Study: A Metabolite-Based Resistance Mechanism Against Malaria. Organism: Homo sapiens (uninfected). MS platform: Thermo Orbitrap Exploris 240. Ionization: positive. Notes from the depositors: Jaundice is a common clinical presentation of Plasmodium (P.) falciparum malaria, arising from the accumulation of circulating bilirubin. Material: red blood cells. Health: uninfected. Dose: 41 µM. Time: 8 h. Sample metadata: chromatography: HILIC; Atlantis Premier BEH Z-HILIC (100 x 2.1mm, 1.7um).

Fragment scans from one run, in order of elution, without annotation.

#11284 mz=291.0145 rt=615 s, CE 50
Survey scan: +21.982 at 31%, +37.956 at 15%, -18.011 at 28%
111.7207=1000, 184.4745=865, 211.7027=810, 246.3376=700
267.4734=708

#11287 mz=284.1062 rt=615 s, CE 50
86.0962=1000, 106.8950=677, 125.0000=808, 227.9316=631

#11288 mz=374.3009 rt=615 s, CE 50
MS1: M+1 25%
74.6218=869, 77.9948=829, 95.4282=860, 96.6821=918
97.4880=1000, 121.8348=969, 130.7360=948, 220.0822=902

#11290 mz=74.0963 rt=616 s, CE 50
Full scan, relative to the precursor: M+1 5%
46.0651=104, 74.0964=1000

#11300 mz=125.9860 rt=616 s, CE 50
58.1810=244, 84.9596=215, 95.2179=229, 108.0446=1000
115.5795=216, 116.5894=198, 123.7236=260

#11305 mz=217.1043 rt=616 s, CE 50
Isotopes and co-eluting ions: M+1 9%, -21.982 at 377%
62.8197=783, 147.3522=778, 217.1036=1000

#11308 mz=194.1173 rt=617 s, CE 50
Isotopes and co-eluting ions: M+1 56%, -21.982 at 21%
58.0650=387, 107.0493=198, 135.0440=1000, 194.1172=542

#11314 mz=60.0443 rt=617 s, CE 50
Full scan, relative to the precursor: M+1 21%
42.0337=32, 43.0178=349, 45.0684=9, 49.4460=10
58.3775=10, 60.0443=1000

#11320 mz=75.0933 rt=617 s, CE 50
40.8968=246, 46.0650=1000, 47.0683=652, 48.9118=205
49.3950=187, 50.1892=210, 52.5558=210, 52.7370=225
61.3974=215, 62.8639=199, 66.2633=237

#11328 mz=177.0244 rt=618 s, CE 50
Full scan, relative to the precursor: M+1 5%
79.3868=923, 125.4766=800, 177.0242=1000

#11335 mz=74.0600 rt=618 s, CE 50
46.0650=1000

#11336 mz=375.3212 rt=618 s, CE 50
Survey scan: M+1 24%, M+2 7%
56.3456=857, 74.7092=913, 94.3000=868, 148.2062=970
220.0824=1000

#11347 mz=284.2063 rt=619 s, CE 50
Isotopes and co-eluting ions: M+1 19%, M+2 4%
53.9442=951, 95.2624=1000

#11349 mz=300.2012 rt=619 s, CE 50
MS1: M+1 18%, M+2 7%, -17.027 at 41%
64.4871=929, 89.0597=1000, 118.4818=917, 172.5817=998

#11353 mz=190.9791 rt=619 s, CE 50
61.2787=620, 64.5930=669, 67.5970=598, 70.3545=682
105.9631=1000

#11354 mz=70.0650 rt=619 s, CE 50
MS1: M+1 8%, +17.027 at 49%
44.0960=138, 70.0650=1000

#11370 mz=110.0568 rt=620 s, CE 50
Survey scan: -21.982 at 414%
41.5379=254, 50.4544=292, 54.8691=240, 62.2267=266
63.0482=1000, 79.3894=307, 94.4872=222, 110.0600=780

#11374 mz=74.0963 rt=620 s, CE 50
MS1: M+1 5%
46.0651=103, 74.0964=1000

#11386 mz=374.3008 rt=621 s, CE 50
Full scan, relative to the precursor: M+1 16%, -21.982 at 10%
117.6801=855, 224.9222=904, 232.9122=1000

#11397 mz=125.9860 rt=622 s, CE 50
49.4309=238, 50.6576=268, 73.9188=289, 95.5668=243
108.0445=1000, 113.5179=259, 116.6989=272

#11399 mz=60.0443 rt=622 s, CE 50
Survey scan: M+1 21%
42.0337=23, 43.0178=368, 60.0443=1000

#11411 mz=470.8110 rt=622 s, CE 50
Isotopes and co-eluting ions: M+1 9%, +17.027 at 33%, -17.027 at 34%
104.8660=1000, 214.1803=761, 267.1415=892, 401.2014=841

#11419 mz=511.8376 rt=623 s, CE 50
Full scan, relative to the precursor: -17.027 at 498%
77.5426=895, 84.0286=920, 97.7918=840, 106.9479=929
152.5645=885, 187.3978=896, 204.5787=922, 289.4304=1000
298.9948=954

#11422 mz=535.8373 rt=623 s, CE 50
67.5430=976, 103.3565=959, 103.8844=1000, 210.0679=950

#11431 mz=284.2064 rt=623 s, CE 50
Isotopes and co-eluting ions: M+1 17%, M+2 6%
67.5702=750, 81.4403=849, 89.4930=724, 96.8707=721
101.4904=1000, 107.6603=812, 126.1255=854, 168.6502=887

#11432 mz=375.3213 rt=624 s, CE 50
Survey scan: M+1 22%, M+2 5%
52.6681=690, 61.8024=730, 73.1881=718, 79.5563=835
81.2121=921, 93.3057=705, 103.5863=812, 198.3508=775
202.8959=730, 260.0213=1000, 296.1553=769

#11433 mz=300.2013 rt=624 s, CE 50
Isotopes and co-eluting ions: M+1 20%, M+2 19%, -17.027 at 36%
94.1650=954, 165.7960=984, 170.4474=1000

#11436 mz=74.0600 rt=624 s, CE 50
46.0650=1000, 74.0599=44

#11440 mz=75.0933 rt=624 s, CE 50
41.5019=247, 46.0650=822, 47.0683=1000, 66.8383=260

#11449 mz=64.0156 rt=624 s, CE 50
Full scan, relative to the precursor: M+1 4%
40.8035=908, 42.7541=874, 42.9242=811, 43.5566=836
45.2986=840, 45.8434=871, 46.2143=1000, 46.4497=808
48.8975=852, 49.9319=728, 50.1802=821, 51.8668=895
51.9127=834, 52.5217=876, 52.8230=837, 53.9209=934
54.0549=893, 54.1344=901, 55.0193=910, 55.9382=697
56.0065=812, 57.3977=825, 58.0911=865, 58.1321=881
60.3680=854
